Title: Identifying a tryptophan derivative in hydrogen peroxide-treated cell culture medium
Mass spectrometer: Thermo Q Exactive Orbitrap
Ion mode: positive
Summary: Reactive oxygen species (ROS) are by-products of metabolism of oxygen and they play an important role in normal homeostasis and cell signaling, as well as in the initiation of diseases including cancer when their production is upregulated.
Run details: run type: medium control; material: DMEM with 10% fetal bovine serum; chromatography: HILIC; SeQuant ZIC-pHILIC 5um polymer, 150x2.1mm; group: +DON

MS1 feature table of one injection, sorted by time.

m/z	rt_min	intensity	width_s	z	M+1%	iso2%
163.098	4.91	6.2e4	5	-	-	-
193.108	4.91	5.7e4	7	-	-	-
164.093	4.91	5.6e4	7	-	-	-
117.066	4.91	5.2e4	5	-	-	-
108.056	4.91	5.0e4	5	-	-	-
175.097	4.91	3.7e4	9	-	-	-
197.103	4.91	3.6e4	22	-	-	-
220.118	4.91	3.1e4	7	-	-	-
165.113	4.91	2.9e4	64	-	-	-
126.103	4.91	2.6e4	11	-	-	-
141.066	4.91	2.3e4	13	-	-	-
69.045	4.97	2.5e5	15	-	-	-
239.138	4.97	1.9e5	222	-	-	-
263.095	5.00	1.8e5	27	-	-	-
148.042	5.00	1.6e5	29	-	-	-
142.122	5.00	5.9e4	53	-	-	-
210.109	5.00	3.1e4	48	-	-	-
270.154	5.02	6.4e4	39	-	-	-
246.169	5.02	5.6e4	39	-	-	-
253.127	5.02	4.5e4	30	-	-	-
157.133	5.02	2.1e4	26	-	-	-
212.038	5.15	6.0e4	33	-	-	-
212.149	5.20	6.0e4	7	-	-	-
202.127	5.20	3.3e4	15	-	-	-
256.299	5.20	2.9e4	45	-	-	-
230.059	5.20	2.8e4	24	-	-	-
170.092	5.20	2.4e4	15	-	-	-
121.040	5.22	2.3e5	22	1	4	-
102.092	5.22	6.4e4	42	-	-	-
203.138	5.24	6.8e4	53	1	11	-
233.149	5.24	3.6e4	37	-	-	-
204.122	5.24	2.2e4	41	-	-	-
226.052	5.26	3.5e4	23	-	-	-
192.068	5.26	2.3e4	29	-	-	-
135.084	5.26	2.2e4	18	-	-	-
202.231	5.29	3.3e4	17	-	-	-
91.030	5.31	3.7e4	320	-	-	-
229.154	5.33	7.2e4	36	-	-	-
212.150	5.33	6.1e4	15	-	-	-
156.063	5.33	4.8e4	18	-	-	-
196.077	5.33	3.1e4	14	-	-	-
145.013	5.33	2.6e4	26	-	-	-
116.071	5.36	1.9e5	28	-	-	-
274.054	5.36	4.1e4	17	-	-	-
90.055	5.36	3.3e4	22	-	-	-
124.039	5.38	2.5e5	25	-	-	-
212.040	5.38	5.6e4	10	-	-	-
144.951	5.38	2.4e4	14	-	-	-
183.101	5.40	8.9e4	32	-	-	-
241.104	5.40	5.8e4	30	-	-	-
170.040	5.43	5.2e4	18	-	-	-
196.063	5.43	3.0e4	25	-	-	-
110.072	5.45	2.8e5	6	-	-	-
137.082	5.45	2.2e5	6	-	-	-
113.071	5.45	2.2e5	6	-	-	-
87.056	5.45	2.2e5	6	-	-	-
122.071	5.45	2.0e5	6	-	-	-
128.082	5.45	1.9e5	6	-	-	-
85.077	5.45	1.7e5	6	-	-	-
103.087	5.45	1.7e5	7	-	-	-
89.071	5.45	1.6e5	6	-	-	-
117.066	5.45	1.5e5	6	-	-	-
167.093	5.45	1.2e5	6	-	-	-
151.097	5.45	1.1e5	6	-	-	-
136.087	5.45	1.1e5	6	-	-	-
75.056	5.45	1.1e5	6	-	-	-
114.066	5.45	1.0e5	6	-	-	-
131.081	5.45	9.8e4	7	-	-	-
154.097	5.45	9.5e4	6	-	-	-
123.067	5.45	8.9e4	8	-	-	-
127.087	5.45	8.3e4	6	-	-	-
115.087	5.45	7.1e4	6	-	-	-
145.097	5.45	6.8e4	7	-	-	-
179.092	5.45	5.7e4	6	-	-	-
139.098	5.45	5.2e4	10	-	-	-
100.051	5.45	4.9e4	6	-	-	-
126.103	5.45	4.2e4	11	-	-	-
181.108	5.45	3.8e4	13	-	-	-
142.097	5.45	3.6e4	7	-	-	-
165.077	5.45	3.3e4	11	-	-	-
129.102	5.45	2.6e4	86	-	-	-
168.113	5.45	2.5e4	8	-	-	-
74.109	5.45	2.4e4	42	-	-	-
96.056	5.45	2.2e4	7	-	-	-
153.077	5.45	2.2e4	24	-	-	-
212.151	5.47	5.7e4	10	-	-	-
168.065	5.50	2.5e5	17	-	-	-
150.055	5.50	8.5e4	17	-	-	-
158.081	5.52	2.8e4	89	-	-	-
209.101	5.54	1.1e5	30	-	-	-
174.112	5.54	9.4e4	29	-	-	-
212.149	5.54	5.7e4	8	-	-	-
269.160	5.54	3.7e4	32	-	-	-
211.996	5.57	1.3e5	18	-	-	-
156.102	5.57	1.1e5	28	-	-	-
226.128	5.57	3.5e4	33	-	-	-
232.154	5.61	1.4e5	26	1	11	-
128.107	5.61	4.1e4	32	-	-	-
251.988	5.61	3.4e4	19	-	-	-
145.014	5.63	2.5e4	11	-	-	-
